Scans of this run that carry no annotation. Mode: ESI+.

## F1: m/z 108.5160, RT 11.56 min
[96.007]=100;
[94.009]=32;
[87.003]=26;
[105.011]=17;
[87.048]=13;
[103.016]=12;
[92.947]=11;
[97.959]=6

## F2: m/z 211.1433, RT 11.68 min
[211.141]=100;
[86.094]=24;
[183.146]=20;
[98.056]=11;
[165.096]=8;
[154.071]=8;
[138.119]=7;
[139.124]=6;
[130.930]=6;
[90.900]=5;
[107.928]=5;
[180.040]=5;
[113.072]=4

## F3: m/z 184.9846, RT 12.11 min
[161.969]=100;
[133.967]=40;
[148.962]=40;
[114.955]=37;
[179.977]=35;
[132.968]=25;
[181.977]=21;
[171.978]=21;
[116.969]=19;
[166.986]=19;
[156.120]=16;
[117.980]=15;
[168.977]=12;
[86.093]=11

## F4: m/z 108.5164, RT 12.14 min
[87.003]=100;
[98.011]=78;
[96.010]=76;
[106.015]=64;
[79.995]=24;
[94.010]=22;
[94.997]=22;
[90.900]=20;
[95.125]=12

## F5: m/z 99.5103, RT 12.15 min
[97.008]=100;
[87.007]=19;
[78.999]=13;
[96.007]=11

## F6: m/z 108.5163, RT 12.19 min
[96.006]=100;
[87.003]=81;
[97.011]=14;
[88.004]=11;
[99.009]=9;
[77.001]=8

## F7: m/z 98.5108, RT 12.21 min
[96.008]=100;
[87.004]=46;
[97.008]=10;
[95.007]=9;
[82.995]=9;
[77.995]=8;
[90.942]=6;
[83.936]=6

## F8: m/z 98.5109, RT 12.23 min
[96.008]=100;
[87.002]=86;
[97.007]=19;
[77.999]=8;
[90.943]=7;
[95.010]=6

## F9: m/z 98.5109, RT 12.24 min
[96.009]=100;
[87.003]=90;
[86.002]=12;
[77.998]=11;
[83.054]=10;
[89.001]=10;
[88.002]=9;
[90.947]=4

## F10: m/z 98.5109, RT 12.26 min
[96.007]=100;
[87.002]=65;
[84.002]=6;
[88.022]=5;
[93.017]=3

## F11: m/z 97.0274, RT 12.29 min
[87.002]=100;
[86.007]=22;
[77.999]=21;
[77.000]=18;
[87.110]=14

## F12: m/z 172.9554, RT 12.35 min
[149.940]=100;
[131.928]=52;
[84.955]=22;
[160.068]=12;
[145.977]=11;
[92.946]=10;
[160.982]=10;
[95.021]=10;
[112.960]=9;
[120.034]=9;
[168.032]=8;
[115.934]=8;
[131.000]=8;
[170.078]=7

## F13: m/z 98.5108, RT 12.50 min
[87.004]=100;
[96.007]=77;
[90.943]=15;
[97.009]=9;
[88.000]=5

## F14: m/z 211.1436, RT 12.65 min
[211.146]=100;
[86.095]=31;
[183.147]=16;
[172.958]=7;
[138.117]=6;
[160.952]=5;
[180.001]=5;
[125.989]=5;
[91.058]=5;
[193.063]=5;
[154.071]=5;
[119.087]=4;
[207.075]=4;
[111.041]=4

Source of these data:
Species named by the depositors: Homo sapiens
Mass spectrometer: maXis
Sample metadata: setting: anaerobic; strain: Clostridium aldenense WAL-18727; material: culture supernatant; medium: reinforced clostridial medium; extract: SPE, 100% methanol elution; method: C18 reverse phase, positive ESI, maXis Impact HD
Dataset: HMP cultures full set
Repository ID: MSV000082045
